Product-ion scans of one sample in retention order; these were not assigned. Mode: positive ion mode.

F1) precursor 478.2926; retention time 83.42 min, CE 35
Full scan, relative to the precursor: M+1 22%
mz,intensity
460.2902,100
337.2282,81
417.0395,6
337.8503,6

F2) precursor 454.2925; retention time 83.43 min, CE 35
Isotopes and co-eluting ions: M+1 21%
mz,intensity
314.3418,100
313.3375,92
437.3858,5

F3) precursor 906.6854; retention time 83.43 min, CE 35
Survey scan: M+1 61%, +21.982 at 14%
mz,intensity
582.6641,100
888.6575,51
685.5900,33
793.0981,30
564.7833,22
527.5911,19
669.7747,15
546.2899,12
749.6755,12
870.2897,9
408.2078,8

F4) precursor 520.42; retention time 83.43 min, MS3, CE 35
mz,intensity
264.2492,100
502.4902,48
418.6224,10
490.4244,9
236.2683,7

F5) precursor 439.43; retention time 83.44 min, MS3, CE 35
mz,intensity
155.1259,100
136.8939,77
408.4320,77
211.0484,37
150.1295,36
114.4545,26

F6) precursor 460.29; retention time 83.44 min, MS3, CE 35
mz,intensity
417.1422,100
263.1562,49
208.2440,24
245.5038,17
228.2481,16
399.2730,14
424.4344,13
408.5234,12
286.4651,10

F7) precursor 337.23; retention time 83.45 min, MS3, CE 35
mz,intensity
263.3383,100
175.1910,80
189.0709,51
319.0419,49
203.2850,48
261.0926,40
245.4152,35
120.7606,30
307.3822,28
273.4472,27
297.3867,26
123.0726,23
137.1371,17
217.1089,16

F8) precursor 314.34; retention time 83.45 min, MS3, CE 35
mz,intensity
258.4017,100
240.0739,45
257.6483,37
138.0227,37
109.0676,30
201.3898,17
95.9934,13
106.8571,12
164.9707,12
95.0547,11
123.0627,9
98.5995,7
113.8479,7
178.2866,7
125.0501,6
153.9341,5
139.0248,5
222.0561,5

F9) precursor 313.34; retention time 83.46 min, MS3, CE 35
mz,intensity
257.2201,100
122.8193,28
95.0773,25
111.1885,17
109.0685,16
238.8357,13
124.9056,9
131.3084,9
221.2257,8
159.3711,6

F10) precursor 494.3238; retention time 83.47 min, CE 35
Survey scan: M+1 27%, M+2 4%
mz,intensity
476.4132,100
183.9744,19

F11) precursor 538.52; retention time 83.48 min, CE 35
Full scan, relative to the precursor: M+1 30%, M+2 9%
mz,intensity
520.4730,100
502.5291,8
519.8047,6
497.1017,4
521.3887,3
477.3130,3

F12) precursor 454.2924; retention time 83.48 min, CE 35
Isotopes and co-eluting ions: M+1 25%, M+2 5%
mz,intensity
314.3088,100
313.3150,66
437.2455,11
436.2429,3

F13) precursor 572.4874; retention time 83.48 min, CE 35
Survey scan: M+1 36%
mz,intensity
439.4501,100
440.4479,95
327.2747,92
411.4557,48
383.3765,42
328.3918,32
299.3340,29
384.4167,27
412.5000,22
356.4401,14
300.2545,9
555.3020,9
556.4447,6
511.4664,6
444.0865,4

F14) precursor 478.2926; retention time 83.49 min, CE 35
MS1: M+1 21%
mz,intensity
460.2700,100
337.3530,87
417.0109,6
434.5106,4
312.1481,3

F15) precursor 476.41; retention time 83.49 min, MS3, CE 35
mz,intensity
417.2348,100
163.0914,3

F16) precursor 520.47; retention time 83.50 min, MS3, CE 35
mz,intensity
264.3859,100
502.5586,43
490.9172,11
157.2678,6
256.4697,4

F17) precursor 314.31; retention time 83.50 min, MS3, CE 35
mz,intensity
258.3769,100
137.1046,24
239.8905,22
188.3228,15
181.1100,11
216.2414,11
123.1927,11
198.9183,11
109.1219,11
238.9642,10
126.0716,7
222.5350,6
140.1064,6
257.3794,6

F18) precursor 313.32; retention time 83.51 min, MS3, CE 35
mz,intensity
257.2754,100
239.0842,32
123.1255,18
151.1463,14
165.2502,9
97.1982,9
109.0188,7
152.9392,5
221.3621,4
219.0210,3
94.8007,3

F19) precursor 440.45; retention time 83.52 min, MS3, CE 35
mz,intensity
154.9958,100
239.2062,56
357.4860,47

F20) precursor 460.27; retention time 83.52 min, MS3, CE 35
mz,intensity
263.0706,100
306.3266,60
417.2471,45
332.9385,29
146.0063,26
245.2910,20

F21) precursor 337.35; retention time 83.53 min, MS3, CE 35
mz,intensity
245.3729,100
283.1130,50
151.0697,31
177.2381,29
161.2348,24
259.2352,19
109.1721,17
319.6472,16
219.1190,15
263.5700,11
171.1175,11
149.1548,9
120.9692,9
118.9648,9
189.3280,8

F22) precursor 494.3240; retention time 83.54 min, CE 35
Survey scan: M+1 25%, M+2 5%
mz,intensity
476.4165,100
183.9877,29

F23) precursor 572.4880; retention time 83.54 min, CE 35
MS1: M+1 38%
mz,intensity
439.4048,100
440.4932,61
383.3746,52
327.2392,52
328.2343,42
384.4048,23
411.4594,19
356.3866,15
412.5018,14
299.2092,9
533.5737,5
555.3112,4

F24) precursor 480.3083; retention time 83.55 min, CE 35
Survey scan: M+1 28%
mz,intensity
462.3102,100
337.2720,31
433.4952,18
379.3994,16
350.3617,12
349.4048,11
419.3945,10
331.9818,10
209.1801,10
463.3317,9
306.2287,3

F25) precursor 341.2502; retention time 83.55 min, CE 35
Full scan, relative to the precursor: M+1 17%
mz,intensity
323.3409,100
247.3137,6
120.9455,5
305.2749,4

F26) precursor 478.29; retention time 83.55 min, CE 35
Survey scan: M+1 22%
mz,intensity
337.2740,100
460.2553,91
417.2349,6

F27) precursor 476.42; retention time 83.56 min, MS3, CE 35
mz,intensity
417.3149,100
390.4723,3

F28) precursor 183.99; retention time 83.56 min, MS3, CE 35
mz,intensity
125.0484,100
85.9921,63

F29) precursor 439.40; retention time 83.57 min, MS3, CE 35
mz,intensity
394.8483,100
154.8980,70

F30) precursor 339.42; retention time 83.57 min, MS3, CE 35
mz,intensity
247.3494,100
265.2836,52
134.8208,36
167.0626,23
149.0171,21
223.2050,15
131.2212,8
177.2677,8
129.2335,7
151.3413,7
120.9765,7
106.8437,6
191.1489,6
127.1029,5
161.0916,3

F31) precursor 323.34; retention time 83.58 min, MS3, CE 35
mz,intensity
305.2689,100
183.0681,90
247.2360,56
199.1147,45
277.5788,28
160.2524,26
249.0955,23
235.0081,17
136.9796,17
267.2950,17
191.2987,16
117.1429,15
146.8994,13
244.9632,13
281.0555,12
139.0153,12
163.0257,12
193.1341,12

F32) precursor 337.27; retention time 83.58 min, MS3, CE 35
mz,intensity
263.3059,100
133.1120,47
149.0946,38
175.2926,36
189.2400,30
165.4324,28
245.2242,21
241.2603,19
160.9594,19

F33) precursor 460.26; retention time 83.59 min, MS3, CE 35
mz,intensity
263.2213,100
416.8069,87
245.2824,86
306.4067,81
277.2502,34
417.5228,27
155.3380,20
337.5607,12
320.6391,12
149.2963,6
278.9897,6

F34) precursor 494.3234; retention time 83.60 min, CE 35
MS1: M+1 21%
mz,intensity
476.4683,100
183.9897,21

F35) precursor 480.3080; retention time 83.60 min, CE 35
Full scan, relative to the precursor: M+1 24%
mz,intensity
339.3254,100
462.2592,11

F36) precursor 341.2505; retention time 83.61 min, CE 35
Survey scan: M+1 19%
mz,intensity
323.3575,100
247.1327,6
299.3636,5
149.0561,5
215.1074,4
121.0785,4
245.0548,4

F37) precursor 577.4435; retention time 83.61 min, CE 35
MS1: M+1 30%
mz,intensity
461.4698,100
349.4116,62
439.3011,60
559.3975,30
321.3799,22
377.2231,20
383.2432,16
405.4431,15
433.4839,14
411.4378,13
484.4713,11
410.2149,11
560.2335,10
547.1296,9
558.7632,9
443.3212,8
472.4917,8
513.4431,7

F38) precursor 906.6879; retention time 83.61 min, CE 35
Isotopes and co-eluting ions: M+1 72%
mz,intensity
744.2805,100
888.5853,85
564.6298,44
582.7553,44
739.3719,28
865.4265,19
298.8049,18
872.5057,16
457.5579,14

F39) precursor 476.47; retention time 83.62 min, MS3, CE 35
mz,intensity
417.3586,100
237.2419,7
462.5703,6
162.9037,5
430.2087,5
355.3254,3

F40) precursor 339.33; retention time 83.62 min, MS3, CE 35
mz,intensity
265.3492,100
247.2554,66
163.1652,28
135.0632,26
149.1447,24
108.9443,20
120.9784,19
123.1394,14
165.1793,13
177.0844,10
106.8791,8
117.4701,7
313.9820,7
223.3080,6
111.0472,6
205.0408,6
178.8604,5
126.5466,4

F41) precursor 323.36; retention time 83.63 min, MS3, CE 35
mz,intensity
305.2444,100
245.3003,46
247.5180,38
108.9547,34
197.1662,30
163.0388,29
183.0926,26
168.9269,24
239.3000,24
134.9541,23
173.0964,21
153.0471,20
303.3978,20
149.0736,20
92.8845,18
241.3328,17
133.1986,17
277.3658,13

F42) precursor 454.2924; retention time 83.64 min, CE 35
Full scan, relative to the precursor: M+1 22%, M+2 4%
mz,intensity
313.3099,100
436.3099,6

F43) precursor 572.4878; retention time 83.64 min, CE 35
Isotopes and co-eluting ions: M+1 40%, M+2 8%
mz,intensity
439.3987,100
327.2598,83
383.3680,49
411.4284,40
355.3837,37

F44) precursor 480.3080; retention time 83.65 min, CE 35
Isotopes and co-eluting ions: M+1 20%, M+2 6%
mz,intensity
339.3985,100
462.3299,9

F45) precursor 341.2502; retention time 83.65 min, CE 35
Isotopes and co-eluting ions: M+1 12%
mz,intensity
323.2819,100
247.2404,4

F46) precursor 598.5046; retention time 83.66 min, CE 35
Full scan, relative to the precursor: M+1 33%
mz,intensity
437.4063,100
465.5041,94
355.3072,62
299.2008,37
581.3483,36
381.4138,29
409.0615,24
409.6804,19
411.4465,12
526.7343,11
556.8363,10
177.1039,7
530.8671,7
383.7743,7
351.2560,6
446.5382,5
353.2198,5
412.3427,4

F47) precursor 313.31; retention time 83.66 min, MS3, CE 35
mz,intensity
257.2232,100
239.1597,45
109.1056,24
95.0909,22
187.1895,14
221.3816,11
137.1558,9
151.0195,8
123.1315,8
165.1388,6
125.0451,5
116.8617,5
138.8745,4
195.1871,4
97.0739,4
201.0573,4
173.3254,3
93.0633,3

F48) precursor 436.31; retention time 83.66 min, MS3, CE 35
mz,intensity
418.4795,100
392.7570,89
262.4748,42
323.3673,16
313.7194,10

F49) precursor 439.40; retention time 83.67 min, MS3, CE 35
mz,intensity
211.1001,100
155.0845,75
182.6772,17
239.0085,12
137.4024,10

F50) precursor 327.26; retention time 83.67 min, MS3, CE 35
mz,intensity
155.0056,100
95.0416,12

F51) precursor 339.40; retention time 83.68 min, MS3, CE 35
mz,intensity
265.3565,100
247.3201,54
149.0675,52
153.1095,33
143.0854,31
163.2361,26
205.2716,25
191.1214,18
181.2014,14
301.6612,14
121.0085,14
135.2182,12
124.9967,12
184.3747,11
167.0725,8
111.1232,8
129.1553,7
151.1186,6

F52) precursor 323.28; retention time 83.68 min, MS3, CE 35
mz,intensity
305.3346,100
197.1161,24
247.3185,22
183.1954,18
173.1201,12
267.2216,11
205.0999,10
245.2762,9
295.4628,9
168.9181,8
142.9594,8
287.2597,7
241.0256,6
146.9967,5
253.3162,5
321.1751,5
95.1136,5
255.2884,5

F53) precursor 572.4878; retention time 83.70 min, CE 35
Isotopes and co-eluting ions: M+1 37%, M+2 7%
mz,intensity
439.4762,100
327.3152,75
411.4362,25
383.4525,24
299.2599,17
355.3026,14

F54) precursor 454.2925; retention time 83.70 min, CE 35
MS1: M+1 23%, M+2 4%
mz,intensity
313.3223,100
436.1379,7

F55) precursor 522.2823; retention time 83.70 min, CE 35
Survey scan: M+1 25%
mz,intensity
337.2587,100
504.2187,16

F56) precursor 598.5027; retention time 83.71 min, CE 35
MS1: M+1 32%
mz,intensity
437.3969,100
355.3982,68
409.4040,57
465.3903,56
299.2849,55
327.3668,41
581.4286,31
381.2053,30
580.4949,14
383.3976,13
557.3029,10
551.2335,8
510.4490,8
353.4119,8
573.7407,8
555.8278,8
397.0117,6
369.4046,5

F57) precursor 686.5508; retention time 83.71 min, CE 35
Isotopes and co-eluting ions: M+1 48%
mz,intensity
668.3111,100
355.3592,96
566.6227,87
549.4817,77
521.5068,45
426.0390,27
568.1854,26
477.2629,25
538.2699,24
516.2369,22
505.0886,16
597.0049,15
350.4107,14
637.1380,14
511.9068,14
648.0764,13
413.4835,13
654.7934,12

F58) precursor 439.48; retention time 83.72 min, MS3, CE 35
mz,intensity
211.0041,100
182.9952,49
136.7235,38
267.0530,30
239.3065,15

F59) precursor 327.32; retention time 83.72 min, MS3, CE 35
mz,intensity
155.0344,100
95.0768,6
127.0606,6
99.2881,4
145.2956,3

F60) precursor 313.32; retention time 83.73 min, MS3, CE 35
mz,intensity
257.2812,100
239.1641,63
109.0919,33
123.1220,30
136.9365,28
96.8363,26
94.9908,26
98.7343,15
165.2174,15
154.8738,15
151.0052,11
131.1395,8
111.1770,7
126.2362,6
237.9390,6
124.8986,5
141.0111,5
138.9846,4

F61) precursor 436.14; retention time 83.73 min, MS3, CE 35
mz,intensity
129.4237,100
417.6575,93
393.4383,72

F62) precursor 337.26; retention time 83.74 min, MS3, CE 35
mz,intensity
263.2934,100
160.8972,49
163.1285,42
175.0800,42
245.1842,36
123.0989,33
109.0103,25
177.2395,23
195.1950,19
138.9997,18
147.1147,18
178.6233,17
176.6130,17
222.9894,17
134.9520,15
137.1591,14
226.8947,10
120.8250,8

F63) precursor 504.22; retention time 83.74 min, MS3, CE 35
mz,intensity
263.2759,100
417.2218,80
245.2207,45
307.0838,23
265.1125,19
264.3530,14
155.0913,12

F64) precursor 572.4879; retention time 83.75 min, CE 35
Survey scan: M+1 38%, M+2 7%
mz,intensity
439.5269,100
327.3173,65
383.4030,36
411.4401,25
299.3325,18
355.3522,14

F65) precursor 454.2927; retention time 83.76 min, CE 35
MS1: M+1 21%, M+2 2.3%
mz,intensity
313.2652,100
436.2098,5
383.3333,4

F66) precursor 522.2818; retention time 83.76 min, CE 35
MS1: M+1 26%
mz,intensity
337.3425,100
504.1818,13

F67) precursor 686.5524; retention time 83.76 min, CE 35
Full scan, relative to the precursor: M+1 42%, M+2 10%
mz,intensity
668.9409,100
355.7585,81
383.4307,77
549.4300,66
409.3911,63
649.8266,62
641.2926,61
642.5385,46
403.4215,41
426.1824,34
650.8739,34
545.0067,23
637.3469,21
665.7267,17
476.4030,14

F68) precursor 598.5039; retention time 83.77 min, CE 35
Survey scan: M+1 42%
mz,intensity
437.3665,100
465.4986,92
299.1821,66
327.3560,56
355.3254,49
409.3199,45
381.3564,40
581.3553,33
383.2845,21
403.8018,15
411.3704,12
550.1528,12
277.2627,10
271.1110,9
461.3561,9
557.2118,8
385.0529,6
366.3795,5

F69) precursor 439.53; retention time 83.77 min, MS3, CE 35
mz,intensity
211.1855,100
183.0795,67
155.0658,66
239.0457,50
221.0940,18
151.0742,17
165.0931,16
127.0056,14
136.9862,14
285.0507,11
435.9843,6

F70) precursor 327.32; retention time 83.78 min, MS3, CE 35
mz,intensity
154.9483,100
126.9952,41
98.8947,15
95.2496,7
183.5132,6
191.2106,5
137.1890,4

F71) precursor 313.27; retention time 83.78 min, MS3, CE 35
mz,intensity
257.1575,100
239.0165,67
108.9040,26
95.0986,15
137.0714,15
97.0311,13
123.1594,12
165.0860,11
221.0497,10
177.3909,7
158.9738,6
111.0974,5
185.2459,4

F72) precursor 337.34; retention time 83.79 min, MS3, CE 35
mz,intensity
263.0882,100
245.2340,45
149.0237,38
189.3093,34
175.2819,28
119.1085,28
162.8677,27
133.0167,24
147.2072,22
125.0136,21
121.1105,17
123.0407,15
160.9534,14
203.1064,14
319.3859,11
301.5337,10
135.0698,9
111.3160,9

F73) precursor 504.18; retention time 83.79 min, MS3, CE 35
mz,intensity
263.3069,100
245.2543,74
417.0979,51
265.3172,45
264.2849,21
155.0208,15
406.5517,13
476.4346,13
389.1801,10
486.4726,7
202.9767,7
485.5863,6
266.2681,6
362.5083,5
291.1353,5
332.5560,4
375.1480,4
350.3793,4

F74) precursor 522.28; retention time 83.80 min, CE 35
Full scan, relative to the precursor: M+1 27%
mz,intensity
337.3639,100
504.3495,11
503.6024,11

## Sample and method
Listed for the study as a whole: food metagenome, blank sample
Instrument: LTQ-FT (Thermo Fisher Scientific)
Sample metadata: organism: food metagenome; food: Cheese (Parmesan)
Dataset: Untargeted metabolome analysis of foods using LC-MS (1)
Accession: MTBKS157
